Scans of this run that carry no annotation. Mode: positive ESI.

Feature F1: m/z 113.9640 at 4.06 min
strong (>30%): 113.9644 108.9579 90.9528

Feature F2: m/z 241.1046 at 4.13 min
strong (>30%): 241.1057
medium (5-30%): 223.1332 198.9108 195.0120 190.0367 188.9271 165.0085 159.1172 152.0561 83.0884

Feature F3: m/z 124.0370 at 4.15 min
strong (>30%): 124.0365
medium (5-30%): 113.9642

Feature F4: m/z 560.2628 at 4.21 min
strong (>30%): 560.2632
medium (5-30%): 558.2422 557.2485 555.2524 554.2493 542.2591 539.2398 525.2414 524.2452 519.2407 337.2567
weak (<5%): 558.7608 557.7625 557.5917 548.2519 540.2491 538.7432 536.2248 527.0217 526.2531 522.2214 521.2247 516.1807 510.2281 504.2328 503.2146 487.7198 440.2462 328.8415 279.9059 268.0190 244.0141 221.1312 208.0025 157.0669 145.8931

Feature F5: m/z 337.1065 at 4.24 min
strong (>30%): 337.1037
medium (5-30%): 310.8655 302.1126 275.9561 273.1114 273.0382 272.9946 271.1215 257.1067 255.1765 247.0107 219.0067 188.0564 185.0105 133.0659 130.0490 123.0756
weak (<5%): 306.1068

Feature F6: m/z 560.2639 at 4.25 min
strong (>30%): 560.2664
medium (5-30%): 558.6109 558.2349 557.2585 554.2455 524.2443 515.2202 504.3620 488.2296 470.9194 456.0971 451.4935 442.6833 436.1026 421.0359 420.1186 410.4695 383.9689 336.6610 321.9276 315.2675 293.2252 280.9544 276.9330 246.9204 244.0306 226.0183 217.9401 167.0544 164.9791 116.0270
weak (<5%): 525.2426 431.1724 409.0522 212.1335 210.9633

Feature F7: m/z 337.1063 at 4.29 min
strong (>30%): 337.1042
medium (5-30%): 335.2347 335.1678 335.1392 313.1009 312.0179 301.0318 292.0955 291.1150 290.2122 284.9634 281.0161 279.8765 279.0415 264.0722 261.1190 255.0991 248.9364 246.9181 242.9621 232.1173 224.8194 195.0173 164.9881 149.0085 137.1303 134.9355 123.0815 121.0939 78.9965
weak (<5%): 308.0245 263.0025

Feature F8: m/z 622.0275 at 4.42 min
strong (>30%): 622.0303
medium (5-30%): 477.9890 413.9718 309.9554
weak (<5%): 615.3130 585.5049 576.8890 558.0103 540.0081 524.0444 507.4254 482.8754 482.3021 476.0204 455.9818 435.0113 425.1568 419.8603 393.9778 373.9598 363.1275 351.9431 349.9596 331.9532 310.0170 298.0034 292.9210 288.9293 278.1608 244.9309 212.9229 210.9270 205.9823 205.1168 149.0103 121.1098

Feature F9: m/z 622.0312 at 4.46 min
strong (>30%): 622.0302
medium (5-30%): 540.0054 393.9761 311.9434 289.9407
weak (<5%): 605.5550 603.2947 578.2633 576.2159 560.4431 548.9113 493.3205 482.6704 473.4493 455.9904 420.9451 413.9750 376.9026 351.9699 351.9423 349.9689 333.9533 332.0088 325.1236 309.9453 307.9979 305.1758 274.9382 269.9330 267.9410 207.0084 196.0471 164.9673 142.9471 129.1020 123.0531

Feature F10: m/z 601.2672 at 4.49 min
strong (>30%): 303.1389 299.1432
medium (5-30%): 599.3365 599.2802 599.2369 599.0463 598.3810 566.8478 550.1877 531.1630 527.1006 506.1016 504.9763 456.5185 453.1318 448.4258 392.9135 381.0078 380.1219 377.9385 361.3398 357.9731 354.9652 301.1231 300.1391 290.9631 255.1175 254.1415 239.1148 210.1139 197.0216 178.9290 174.0303 166.9603 164.9833 144.0741

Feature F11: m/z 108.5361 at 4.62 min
strong (>30%): 98.5123
medium (5-30%): 105.5178 87.0055

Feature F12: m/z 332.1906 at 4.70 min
strong (>30%): 332.1906
medium (5-30%): 315.1620 312.2582 294.0481 275.7459 258.1248 230.1172 212.1057 188.9509 154.1219 149.0615 132.0116 86.0077 76.0307 76.0215
weak (<5%): 312.9771 307.0509 301.9519 287.8871 287.1995 285.0262 280.9641 278.2250 256.8757 256.0085 243.0168 232.0947 219.0218 210.1821 195.0885 187.0810 148.0906 123.0295 105.0017 97.0112 83.0835

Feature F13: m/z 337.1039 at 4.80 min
strong (>30%): 337.1049
medium (5-30%): 335.2189 329.2056 326.1758 308.0219 294.2566 285.9746 283.9090 275.0369 264.9646 257.0112 253.0036 243.0634 236.9839 187.9801 180.9739 175.9233 149.0147
weak (<5%): 315.0980 313.0883 265.9139 263.9157 105.0560

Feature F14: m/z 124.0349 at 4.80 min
strong (>30%): 118.9607 102.9711 80.0516

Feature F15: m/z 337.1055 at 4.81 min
strong (>30%): 337.1059
medium (5-30%): 332.8062 314.9993 302.9418 278.9745 277.1845 262.9225 255.0246 254.0143 243.0265 202.0153 193.0215 179.0870 170.0976 168.0058 166.0756 134.9998 123.1187 107.0706 105.0645

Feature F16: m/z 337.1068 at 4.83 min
strong (>30%): 337.1111
medium (5-30%): 335.2159 335.1581 327.8697 311.9691 306.1072 299.1465 294.8848 279.0923 273.9171 260.8900 256.9182 255.1218 248.0033 228.2121 223.1289 221.0062 216.9170 213.0470 206.0009 195.0161 194.8001 193.9832 186.0441 184.9849 184.1720 167.9876 167.0232 163.1523 138.1261
weak (<5%): 259.0128 258.0704 250.9516 228.2839

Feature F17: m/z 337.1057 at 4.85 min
strong (>30%): 337.1075
medium (5-30%): 335.2253 335.2097 335.1735 333.1528 324.0994 319.2921 316.0110 315.1021 314.6750 310.1280 310.1009 299.9286 297.0907 290.8817 265.9857 264.9947 258.0050 225.9865 219.1711 210.9783 202.9280 193.9939 193.0429 191.1328 174.0297 151.1006 132.0056 111.0368

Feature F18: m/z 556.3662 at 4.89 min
strong (>30%): 556.3661
medium (5-30%): 551.4141 541.0981 538.3640 526.7643 526.4988 510.1130 510.0450 503.3170 502.3286 501.5358 491.0139 484.3289 483.4980 442.9947 420.0891 413.9185 382.3216 381.3150 364.3036 363.3088 337.1061 307.2417 292.9825 281.2299 271.2077 255.1293 217.1928 215.1848 211.1489 163.1509 152.0523 144.0463 122.0256 119.0858 88.0399

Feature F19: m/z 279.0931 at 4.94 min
strong (>30%): 279.0907
medium (5-30%): 277.0028 258.9993 256.9738 254.9641 235.9586 225.8315 219.0561 219.0057 212.0291 202.0530 201.0463 201.0151 173.0516 148.0370 123.1196
weak (<5%): 252.9727 236.9926 225.1861 223.0700 220.0604 202.9485 185.9890 185.0299 183.9143 149.0152 115.0329

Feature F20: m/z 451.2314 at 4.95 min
strong (>30%): 451.2309
medium (5-30%): 449.1897 442.2510 428.3635 419.1891 416.7283 413.2579 410.7042 408.0672 407.0518 394.9736 381.0479 373.1196 367.0378 359.8327 359.2383 355.7546 353.1635 348.9088 322.1051 321.9343 314.9885 297.9241 283.9523 258.0278 257.0971 255.7963 252.9355 250.1179 200.0222 194.0372 181.0627 174.8796 169.0245
weak (<5%): 359.2950 309.2422

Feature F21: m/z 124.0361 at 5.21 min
strong (>30%): 121.0343 88.0241
medium (5-30%): 124.0340

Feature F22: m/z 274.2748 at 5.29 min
strong (>30%): 274.2769
medium (5-30%): 256.2624 241.2438 237.0653 234.0191 213.9549 152.0787 106.0879 99.1217
weak (<5%): 246.9952 237.0466 211.9884 188.9165 162.0710 154.0887 153.0191

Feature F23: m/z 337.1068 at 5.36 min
strong (>30%): 337.1060
medium (5-30%): 335.1996 335.1484 314.8484 294.1733 289.8674 282.1505 280.9697 278.9481 239.0417 184.9887 168.8735 155.0102 147.9025 143.0437 129.9330
weak (<5%): 250.8769 205.1597 190.9208 170.0634

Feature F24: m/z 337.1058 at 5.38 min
strong (>30%): 337.1064
medium (5-30%): 335.2197 330.9585 328.2450 312.9408 311.0280 291.1942 291.0706 290.1191 280.9204 262.9128 261.9949 230.0163 213.9774 187.9854 177.0103
weak (<5%): 312.1557 237.0027 227.1046 199.1522 170.9784

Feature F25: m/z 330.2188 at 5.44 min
strong (>30%): 317.1873 306.9698 292.2224 281.1508 279.2295 270.2816 246.0447 244.9490 238.1139 227.9887 222.0294 221.0003 167.1432 149.0619 135.1158 83.0476 82.0643
medium (5-30%): 313.2054 312.2112 311.2246 300.9466 294.9325 278.0106 276.2312 275.2112 262.0205 256.8519 227.1766 194.9151 173.1309 165.1306 150.1221 139.1353

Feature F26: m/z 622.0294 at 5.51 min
strong (>30%): 622.0298
medium (5-30%): 558.0126 540.0066 331.9544 329.9529 309.9524 212.9205
weak (<5%): 582.4457 581.0289 552.7698 544.9767 486.9171 476.0044 475.9474 462.8888 436.2229 424.0745 420.1571 414.9834 393.9720 378.8721 362.3746 341.9630 333.9532 307.9487 287.9435 285.9558 275.1158 272.9359 270.0291 266.9897 264.9185 246.9235 244.9363 210.9227 190.0859

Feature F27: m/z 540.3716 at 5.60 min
strong (>30%): 540.3741 538.3495
medium (5-30%): 528.0332 523.3784 522.3568 521.3523 520.3380 507.5070 504.3538 502.3542 499.0023 498.5013 486.3429 463.0060 443.4942 396.0287 391.9967 383.3279 365.3298 255.2096 239.1813 234.1361 231.2111 229.9353 202.0856 199.9516 192.0746 187.1443 184.0737 179.1797 167.9778 163.1500 162.0392 159.1153 151.1522 120.0433

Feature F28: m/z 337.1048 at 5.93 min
strong (>30%): 337.1042
medium (5-30%): 335.2218 328.8539 322.1888 321.1513 319.2202 317.1828 314.2052 311.9626 310.9455 308.9601 306.0544 286.0255 281.8820 279.2350 266.9556 256.1809 242.9543 233.1063 229.9905 227.1796 221.0343 211.2105 211.0184 204.9974 187.0282 177.1633 157.0608 157.0156

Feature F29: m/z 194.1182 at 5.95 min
strong (>30%): 194.1194
medium (5-30%): 192.0144 174.9879 167.0733 149.0146 139.0418 135.0456 132.0536 130.9970
weak (<5%): 168.0678

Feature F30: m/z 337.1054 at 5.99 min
strong (>30%): 337.1043
medium (5-30%): 335.2258 335.1985 331.2197 326.9794 320.9485 315.9961 279.1243 276.0581 265.1343 264.1201 263.1743 262.9138 238.8939 231.1390 228.0809 225.0611 221.0925 212.9734 206.0357 204.0136 192.0631 186.1200 185.0705 166.0004 129.1089 97.1061 80.0534
weak (<5%): 294.1013 139.0787

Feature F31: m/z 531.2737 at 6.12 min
strong (>30%): 119.0861
medium (5-30%): 531.2757 438.1959 437.1985 397.2031 263.1283 161.0115 135.0830 133.0638 120.0881 118.0843
weak (<5%): 529.7643 492.1888 489.1740 462.9042 457.0485 437.1405 415.2060 411.1769 377.1023 349.1573 307.1127 279.1197 264.1361 235.0789 227.0824 219.0508 218.1238 193.1248 177.0725 171.0837 171.0295 145.1020 116.0672 111.0338 95.0495

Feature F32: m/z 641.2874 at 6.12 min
strong (>30%): 434.6926 434.1921
medium (5-30%): 551.1339 550.0721 547.0995 511.1370 493.6655 438.1955 437.1864 436.8622 436.1941 435.2005 434.4693 369.1606 367.1592 320.2027 309.0170 306.0175 300.1088 272.1073 251.0509 242.0772 237.0462 234.0738 233.0734 230.0958 214.9838 203.0245 188.0848 166.0415 158.9909 158.9345 153.0334 143.0039 120.0880 119.0855

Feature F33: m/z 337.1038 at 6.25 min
strong (>30%): 337.1042
medium (5-30%): 335.2096 331.2237 325.1041 317.0956 314.9592 313.1856 308.9944 303.3178 302.0381 300.0914 300.0342 298.2764 278.9476 265.9604 262.9112 257.1848 252.8740 249.0331 245.1880 244.9731 239.1218 237.0899 236.9899 215.9995 175.9695 172.9524 172.9050 165.0100 149.0132 146.9845 143.9355 113.0033
weak (<5%): 165.1694

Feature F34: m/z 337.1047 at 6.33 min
strong (>30%): 337.1042 335.2152
medium (5-30%): 335.1805 331.2145 327.1660 326.1602 318.3649 313.2000 308.0146 297.1087 294.9677 278.9879 274.1194 262.9225 244.9764 244.9012 244.1424 237.9978 226.1532 220.7793 218.1270 192.9810 159.0693 149.0051 135.0031 125.9532 124.0077 94.9818 93.0700 89.0402
weak (<5%): 195.0984

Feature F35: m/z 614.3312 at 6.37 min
strong (>30%): 614.3293 596.3250 311.2602 188.0920
medium (5-30%): 597.3367 578.3148 530.2885 513.2786 512.2712 490.2850 312.2654 224.1132 220.0392 206.0986 152.0708 140.0736 134.0599 122.0625 104.1091
weak (<5%): 594.9924 579.2925 551.4246 548.2536 530.2220 526.8841 518.2899 452.2663 375.2860 294.0764 291.2238 170.0815 167.0411 124.0794 110.0633 97.1007 83.0432

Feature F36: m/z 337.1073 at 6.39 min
strong (>30%): 337.1049
medium (5-30%): 335.2826 328.1807 302.7552 294.0074 284.1307 255.1225 221.1842 220.9654 203.1449 184.7738 170.0093 132.1024 80.9465
weak (<5%): 335.0166 302.1874 297.7894 294.8301 293.0720 282.0040 263.0113 255.0398 254.9868 228.9762 216.9969 173.0122 171.0348 144.0898

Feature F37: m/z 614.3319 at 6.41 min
strong (>30%): 614.3301 596.3156 530.2899 311.2585 188.0915
medium (5-30%): 597.3221 596.2385 578.3063 566.6292 561.3054 538.5286 531.3036 521.6339 513.2809 512.2823 483.2546 464.3972 437.9624 418.7969 415.9849 395.9651 388.1663 365.7996 347.9716 324.0787 312.2562 306.0685 230.1579 220.0420 152.0730 140.0721 121.1002 110.0601 104.1082 91.0604 79.0533

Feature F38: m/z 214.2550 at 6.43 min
strong (>30%): 214.2566
medium (5-30%): 202.0283 193.0278 191.1145 178.9987 162.0056 151.0680 149.9417 143.9912 131.9280 131.0070 121.1040 84.9631
weak (<5%): 185.0287 149.0137 81.8805

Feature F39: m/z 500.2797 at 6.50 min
strong (>30%): 498.2563 497.3394 497.2948 482.2679 480.3131 479.2687 479.1631 475.1911 470.4957 426.0207 421.9252 409.1865 409.0745 386.0123 385.2098 374.8213 369.1889 359.2583 333.0326 329.2008 328.2613 312.2595 274.1004 267.1949 246.0546 238.8755 220.0607 203.0189 186.0837 185.0749 184.0740 172.1190 147.1232 132.9265 119.0859 86.0967

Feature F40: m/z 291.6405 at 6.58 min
strong (>30%): 290.1381 273.9298 271.1249 270.1595 255.1259 255.1026 254.9948 253.8214 246.9855 240.9863 228.9799 223.9953 191.1302 172.9608
medium (5-30%): 281.1001 265.9175 260.1042 257.0927 255.1717 254.7974 254.7306 254.1048 163.9980 154.9460 135.0793

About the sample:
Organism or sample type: Mus musculus
Instrument: maXis
Sample: treatment: poly I:C, no Streptococcus; material: fetal intestine
Project: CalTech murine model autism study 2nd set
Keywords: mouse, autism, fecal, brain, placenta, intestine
